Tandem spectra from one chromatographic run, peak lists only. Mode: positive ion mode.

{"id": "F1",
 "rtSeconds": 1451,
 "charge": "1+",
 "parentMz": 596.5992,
 "mz": [95.0850, 97.1008, 109.1008, 111.1165, 256.2631, 266.2839, 272.2944, 284.2944, 294.3149, 296.3300, 300.3256, 302.3051, 312.3255, 328.3569, 330.3359, 340.3566, 356.3882, 560.5755, 578.5856],
 "intensity": [21, 22, 16, 12, 22, 76, 49, 233, 91, 19, 108, 32, 252, 107, 34, 25, 50, 71, 1000]}

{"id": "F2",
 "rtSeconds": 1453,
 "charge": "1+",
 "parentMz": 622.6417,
 "mz": [252.3194, 264.3213, 265.3153, 282.3271, 300.3226, 301.3290, 323.3799, 366.4485, 382.4000, 574.7368, 586.7366, 604.7219, 605.6640],
 "intensity": [16, 251, 109, 340, 523, 23, 95, 21, 14, 17, 59, 1000, 103]}

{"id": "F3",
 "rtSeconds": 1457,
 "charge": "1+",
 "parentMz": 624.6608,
 "mz": [264.2681, 265.2708, 266.2589, 282.2786, 283.2820, 296.3305, 300.2893, 300.3252, 301.2928, 302.2954, 312.3256, 324.3341, 341.3602, 352.3932, 356.3883, 368.3878, 588.6475, 606.6585, 607.6570, 624.6628],
 "intensity": [8, 12, 5, 8, 13, 18, 12, 11, 19, 9, 10, 5, 5, 13, 9, 13, 6, 42, 9, 1000]}

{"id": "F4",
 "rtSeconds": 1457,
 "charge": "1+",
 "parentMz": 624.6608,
 "mz": [264.3311, 265.3210, 266.3177, 267.3156, 268.3257, 282.3371, 300.3507, 301.3464, 302.3589, 588.8193, 605.7789, 606.8000],
 "intensity": [94, 125, 50, 55, 51, 113, 260, 201, 49, 103, 418, 1000]}

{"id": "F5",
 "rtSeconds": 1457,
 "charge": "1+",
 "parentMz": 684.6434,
 "mz": [95.0850, 97.1006, 109.1008, 111.1164, 121.1007, 123.1164, 135.1164, 245.2265, 246.2290, 252.2686, 262.2523, 263.2553, 264.2686, 265.2534, 280.2629, 281.2662, 282.2789, 283.2821, 298.2735, 299.2769, 300.2893, 301.2928, 318.2997, 324.2895, 342.2993, 349.3459, 366.3726, 384.3827, 385.3853, 386.3884, 630.6150, 647.6147, 648.6251, 665.6252, 666.6340, 684.6519],
 "intensity": [35, 30, 29, 16, 26, 19, 24, 22, 22, 57, 119, 129, 251, 103, 137, 150, 468, 46, 69, 80, 346, 19, 109, 16, 15, 18, 46, 22, 26, 16, 95, 15, 498, 46, 1000, 115]}

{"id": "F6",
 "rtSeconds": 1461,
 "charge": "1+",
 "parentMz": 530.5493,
 "mz": [171.1421, 177.0842, 195.2051, 217.1396, 246.0561, 259.1582, 260.2001, 263.1747, 264.1383, 278.3441, 308.3744, 310.3854, 336.2984, 373.0366, 377.3236, 390.3483, 404.3642, 418.3632, 431.3708, 434.5277, 460.4277, 462.3621, 470.6664, 474.4004, 475.3088, 484.4477, 485.6831, 488.4952, 494.3409, 495.5503, 503.3481, 508.2265, 512.6175, 517.1616, 519.1200, 524.1259],
 "intensity": [46, 49, 40, 35, 48, 34, 46, 111, 96, 50, 55, 39, 40, 47, 36, 34, 70, 49, 83, 49, 75, 59, 77, 117, 39, 60, 38, 137, 38, 78, 96, 49, 1000, 50, 48, 39]}

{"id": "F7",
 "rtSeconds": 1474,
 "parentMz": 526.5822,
 "mz": [268.2988, 269.2831, 296.3291, 297.3265],
 "intensity": [689, 821, 528, 1000]}

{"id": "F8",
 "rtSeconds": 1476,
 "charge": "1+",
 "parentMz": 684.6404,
 "mz": [95.0851, 109.1007, 121.1006, 123.1160, 135.1165, 245.2259, 246.2289, 252.2686, 262.2522, 263.2551, 264.2471, 264.2699, 265.2528, 266.2827, 278.2844, 279.2679, 280.2625, 281.2660, 282.2791, 296.2939, 298.2734, 299.2764, 300.2898, 310.3098, 314.3043, 316.2837, 317.2882, 318.2987, 328.3184, 384.3824, 385.3856, 386.3900, 630.6146, 648.6224, 665.6232, 666.6330],
 "intensity": [33, 27, 24, 21, 26, 29, 28, 27, 186, 216, 62, 79, 43, 19, 56, 23, 181, 214, 243, 147, 100, 118, 126, 41, 60, 27, 24, 20, 19, 32, 40, 22, 70, 367, 41, 1000]}

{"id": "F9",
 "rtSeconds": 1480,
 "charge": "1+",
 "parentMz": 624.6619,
 "mz": [267.2724, 268.2577, 269.2897, 296.3394, 300.3193, 323.3421, 324.3405, 325.3499, 328.3699, 352.3844, 356.4086, 357.4293, 588.7161, 605.6844, 606.7177, 607.5679],
 "intensity": [205, 209, 35, 89, 330, 302, 410, 94, 22, 31, 415, 32, 76, 37, 1000, 35]}

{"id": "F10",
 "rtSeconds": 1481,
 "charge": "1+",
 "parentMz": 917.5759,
 "mz": [312.3258, 465.2281, 477.2632, 479.2444, 480.2512, 503.2435, 520.2465, 521.2540, 535.2715, 547.2327, 551.2640, 552.2725, 563.2706, 565.2438, 575.2272, 579.2589, 580.2671, 589.2414, 606.2465, 607.2543, 638.2672, 639.2802, 799.5510, 843.5405, 857.5564, 858.5631, 885.5506, 899.8620, 917.5765],
 "intensity": [11, 24, 29, 16, 66, 253, 69, 177, 16, 107, 31, 352, 11, 526, 22, 1000, 167, 11, 299, 640, 11, 784, 201, 64, 44, 71, 375, 13, 97]}

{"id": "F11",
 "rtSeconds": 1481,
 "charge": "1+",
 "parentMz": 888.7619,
 "mz": [95.0852, 97.0999, 111.1164, 123.1161, 137.0599, 165.0903, 189.0909, 203.1053, 225.7494, 305.2299, 338.9901, 344.9454, 427.3567, 443.3626, 499.5152, 532.2390, 537.2451, 538.2438, 549.2476, 550.2507, 551.2546, 589.4177, 592.2573, 593.2643, 605.4103, 608.2668, 609.2669, 610.2720, 611.2757, 629.4506, 647.4735, 704.7194, 771.0974, 830.5682, 853.7087, 871.7097],
 "intensity": [36, 16, 16, 22, 19, 88, 18, 25, 17, 18, 16, 14, 22, 16, 14, 17, 22, 19, 77, 185, 203, 23, 68, 69, 22, 27, 338, 1000, 876, 22, 21, 16, 14, 27, 52, 209]}

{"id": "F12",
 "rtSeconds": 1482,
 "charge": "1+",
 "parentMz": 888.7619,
 "mz": [427.5106, 441.3317, 445.4825, 565.5817, 575.5707, 587.6061, 589.4901, 591.4891, 592.4720, 593.4563, 595.4934, 596.4117, 605.6755, 607.4830, 609.3684, 610.3581, 611.3630, 612.3071, 621.7068, 623.5395, 647.5004, 665.5886, 825.9092, 827.8801, 829.9533, 831.9276, 843.8163, 844.9185, 845.7632, 847.9411, 853.8101, 854.7955, 857.9772, 861.7484, 871.7841, 872.7619],
 "intensity": [14, 15, 19, 18, 15, 13, 45, 19, 33, 42, 17, 14, 18, 88, 143, 496, 497, 48, 13, 15, 26, 18, 22, 19, 17, 25, 30, 17, 18, 20, 182, 114, 24, 24, 1000, 100]}

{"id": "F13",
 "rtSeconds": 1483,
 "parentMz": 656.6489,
 "mz": [95.0850, 252.2684, 264.2679, 265.2701, 266.2730, 282.2784, 283.2818, 284.2848, 300.2887, 301.2923, 302.2951, 318.2994, 319.3027, 320.3057, 354.3721, 355.3756, 356.3765, 383.3143, 439.3769, 524.5746, 525.5787, 620.6245, 636.6240, 638.6347],
 "intensity": [12, 15, 129, 75, 35, 231, 138, 49, 158, 142, 61, 57, 75, 35, 17, 36, 22, 14, 20, 11, 59, 120, 18, 1000]}

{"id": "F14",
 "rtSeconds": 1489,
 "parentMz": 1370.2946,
 "mz": [549.8333, 563.5286, 596.2922, 607.4676, 648.6921, 741.3593, 774.8270, 805.3549, 821.4761, 823.5724, 828.6986, 851.9640, 854.8979, 869.0945, 879.8485, 891.9025, 929.0012, 1024.7930, 1052.2136, 1057.8322, 1091.6846, 1092.6501, 1127.9764, 1208.3303, 1263.8320, 1296.1855, 1300.6437, 1311.9285, 1312.8019, 1317.3226, 1334.1323, 1334.9292, 1337.9536, 1339.1538, 1352.0088, 1353.1671],
 "intensity": [42, 73, 101, 37, 51, 49, 44, 36, 81, 41, 56, 35, 33, 33, 32, 63, 38, 38, 42, 49, 114, 55, 48, 38, 38, 32, 51, 64, 32, 39, 119, 55, 39, 87, 1000, 275]}

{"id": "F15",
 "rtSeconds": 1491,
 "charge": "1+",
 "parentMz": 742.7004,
 "mz": [395.4570, 419.3067, 423.3627, 430.4420, 441.2994, 443.4389, 472.4669, 475.3118, 476.2173, 486.5095, 502.1573, 503.3682, 631.5786, 666.7178, 678.6230, 679.7108, 680.6335, 681.7288, 682.7137, 683.6671, 684.7000, 685.8279, 686.6453, 696.7198, 697.7506, 705.8246, 706.7122, 707.7137, 709.7178, 710.7582, 711.6959, 714.5743, 723.6633, 724.6537, 725.5803, 726.4291],
 "intensity": [22, 23, 17, 22, 21, 21, 26, 33, 29, 40, 23, 28, 18, 27, 30, 29, 21, 56, 20, 25, 136, 18, 44, 45, 33, 40, 84, 38, 22, 20, 18, 32, 378, 1000, 190, 24]}

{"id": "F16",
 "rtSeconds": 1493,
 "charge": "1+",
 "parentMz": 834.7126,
 "mz": [449.4731, 477.5296, 493.5942, 515.4436, 535.5339, 537.4841, 539.5280, 541.5679, 545.4865, 547.5385, 549.5475, 561.5143, 563.5347, 565.5102, 567.4896, 568.4784, 569.5223, 571.5917, 575.6595, 589.5723, 776.7727, 781.7401, 798.8115, 799.7838, 802.9399, 806.7609, 816.8394, 817.7292, 818.3428],
 "intensity": [11, 13, 14, 19, 12, 45, 30, 16, 96, 130, 41, 24, 259, 33, 60, 11, 358, 35, 17, 13, 19, 14, 67, 145, 53, 24, 1000, 451, 16]}

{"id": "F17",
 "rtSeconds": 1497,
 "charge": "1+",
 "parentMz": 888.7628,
 "mz": [443.4982, 550.4356, 561.5246, 564.4317, 573.3777, 575.5959, 587.6986, 588.5023, 589.5152, 590.5922, 591.4742, 592.3520, 593.4464, 594.4633, 595.4656, 599.6110, 600.6014, 601.6070, 606.7148, 609.2833, 610.2927, 611.3899, 800.9647, 820.5955, 828.5508, 830.7494, 842.7796, 843.9413, 844.9059, 846.8464, 852.7530, 853.7704, 856.7545, 860.7366, 870.7280, 871.7026],
 "intensity": [18, 17, 17, 18, 21, 20, 22, 48, 116, 25, 85, 127, 73, 24, 47, 33, 20, 38, 19, 239, 380, 54, 22, 17, 29, 42, 32, 24, 25, 26, 83, 278, 35, 19, 1000, 537]}

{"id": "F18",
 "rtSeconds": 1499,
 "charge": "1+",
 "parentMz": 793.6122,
 "mz": [197.0005, 233.0934, 339.1948, 355.1264, 366.3200, 509.4412, 521.4434, 527.3843, 533.4620, 541.5471, 575.5547, 583.6021, 587.5322, 589.5230, 597.5827, 601.4434, 609.5908, 615.4912, 643.5428, 655.5023, 657.5669, 669.5735, 683.5699, 697.5248, 711.5746, 723.6435, 729.5915, 737.5682, 743.6071, 747.7525, 751.7083, 757.7242, 761.6473, 762.6465, 775.7336, 776.6611],
 "intensity": [79, 26, 26, 107, 31, 23, 21, 49, 21, 23, 22, 22, 29, 24, 27, 35, 52, 25, 33, 25, 23, 48, 29, 21, 31, 29, 56, 58, 103, 22, 22, 48, 203, 42, 1000, 36]}

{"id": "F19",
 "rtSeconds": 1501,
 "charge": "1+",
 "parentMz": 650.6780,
 "mz": [264.3073, 265.2854, 282.3433, 284.3043, 300.3172, 366.4071, 614.7848, 632.0985, 632.8015, 633.8616],
 "intensity": [10, 12, 15, 19, 11, 15, 20, 82, 1000, 29]}

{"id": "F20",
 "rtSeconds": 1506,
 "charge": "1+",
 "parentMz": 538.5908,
 "mz": [282.3073, 296.3283, 520.6757, 521.6918],
 "intensity": [206, 233, 1000, 203]}

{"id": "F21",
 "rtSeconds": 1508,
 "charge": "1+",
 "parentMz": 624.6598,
 "mz": [284.2807, 300.3278, 301.3233, 328.3846, 356.4332, 588.6530, 606.6631, 607.5367],
 "intensity": [17, 278, 11, 17, 330, 16, 1000, 24]}

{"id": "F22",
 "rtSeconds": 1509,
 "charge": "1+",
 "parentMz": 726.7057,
 "mz": [413.2813, 429.4521, 431.3965, 432.3555, 459.3943, 470.4990, 665.8028, 666.7209, 668.6696, 669.5251, 670.6472, 680.7554, 681.6705, 683.6814, 689.7372, 690.7087, 691.6188, 694.7137, 698.8099, 707.7704, 708.7264, 709.7116],
 "intensity": [13, 10, 13, 18, 13, 10, 14, 25, 70, 15, 41, 20, 15, 15, 36, 70, 15, 21, 15, 437, 1000, 101]}

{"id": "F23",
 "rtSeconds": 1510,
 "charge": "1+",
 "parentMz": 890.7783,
 "mz": [260.1346, 337.3434, 338.2922, 339.3922, 444.3825, 573.4882, 575.5911, 577.5273, 591.6238, 593.5808, 594.6196, 595.5137, 596.5089, 597.5614, 598.5333, 599.6685, 601.7464, 610.2427, 611.2756, 612.3075, 613.4061, 749.7565, 762.8594, 814.9208, 827.9644, 829.0576, 830.7839, 838.0059, 847.0187, 854.8415, 855.7855, 856.8897, 858.9602, 862.8046, 872.8504, 873.7785],
 "intensity": [25, 16, 23, 18, 16, 53, 54, 14, 16, 40, 52, 100, 220, 255, 61, 99, 17, 22, 31, 64, 18, 25, 33, 17, 15, 16, 23, 18, 27, 66, 369, 14, 14, 16, 1000, 686]}

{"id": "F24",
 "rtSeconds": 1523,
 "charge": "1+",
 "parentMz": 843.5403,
 "mz": [503.2849, 565.2676, 566.0809, 577.3694, 807.7574, 824.9740, 825.8033],
 "intensity": [59, 1000, 29, 45, 11, 19, 84]}

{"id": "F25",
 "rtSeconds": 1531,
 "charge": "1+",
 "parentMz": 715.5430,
 "mz": [187.0511, 225.0345, 227.1761, 307.2487, 317.1072, 393.4733, 395.4041, 443.3922, 455.4019, 457.3973, 469.4332, 473.5217, 497.4453, 509.3243, 523.4042, 525.4392, 529.5010, 537.4074, 541.5533, 551.5001, 565.4376, 577.5842, 579.5345, 591.4856, 605.6172, 619.5030, 633.6292, 659.6049, 673.5454, 678.7048, 679.7410, 694.7814, 695.8513, 696.7733, 697.7289, 698.6143],
 "intensity": [25, 26, 44, 14, 13, 14, 13, 14, 14, 15, 14, 15, 13, 13, 21, 13, 50, 15, 37, 18, 18, 16, 14, 29, 17, 15, 29, 33, 17, 93, 46, 14, 14, 1000, 823, 34]}

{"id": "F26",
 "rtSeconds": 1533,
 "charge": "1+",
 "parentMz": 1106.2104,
 "mz": [296.3306, 297.3344, 552.6063, 553.6096, 554.6129],
 "intensity": [31, 18, 471, 1000, 491]}

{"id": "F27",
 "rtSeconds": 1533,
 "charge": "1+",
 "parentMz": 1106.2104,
 "mz": [552.6823, 553.6312, 554.5993],
 "intensity": [497, 1000, 478]}

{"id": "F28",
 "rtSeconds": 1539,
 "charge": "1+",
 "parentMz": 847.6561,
 "mz": [543.5652, 567.5699, 569.5491, 579.4119, 581.5033, 593.4903, 595.5231, 597.5854, 607.6404, 621.6223, 635.5243, 647.6204, 649.6470, 661.6134, 663.5491, 671.6300, 675.6932, 689.6403, 691.7307, 745.6930, 801.8378, 811.7778, 815.2348, 815.8755, 819.8880, 820.9321, 829.1041, 829.8863, 830.8301],
 "intensity": [20, 35, 31, 15, 68, 22, 28, 15, 15, 17, 55, 21, 11, 14, 11, 10, 13, 104, 20, 13, 20, 83, 11, 16, 27, 14, 153, 1000, 52]}

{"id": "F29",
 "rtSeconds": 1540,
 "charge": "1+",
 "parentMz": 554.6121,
 "mz": [535.8079, 536.7798],
 "intensity": [1000, 135]}

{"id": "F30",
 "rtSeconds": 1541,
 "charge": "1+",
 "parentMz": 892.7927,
 "mz": [259.1857, 260.2219, 318.3564, 338.2694, 523.5517, 575.5248, 593.5241, 594.4832, 595.5300, 596.5801, 597.5549, 598.5721, 599.5638, 600.5764, 601.5717, 751.7507, 765.8109, 793.8000, 805.7435, 834.8871, 856.9539, 857.8226, 860.8898, 874.3146, 875.0676, 875.8168, 877.0381],
 "intensity": [13, 12, 11, 12, 10, 18, 29, 70, 145, 270, 309, 186, 203, 65, 75, 15, 16, 11, 15, 13, 36, 114, 48, 70, 470, 1000, 18]}

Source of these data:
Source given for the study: soil microbial community
MS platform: LTQ Orbitrap Velos Pro
Sample: treatment: rewetting with water to 19% gravimetric water; time: 180 min after wet-up; method: LC-MS/MS positive mode, reversed-phase lipidomics; material: arid grassland soil
Title: Influence of drought and wet-up on the soil lipidome (PNNL Soils SFA)
Keywords: soil lipidomics, drought, wet-up
MassIVE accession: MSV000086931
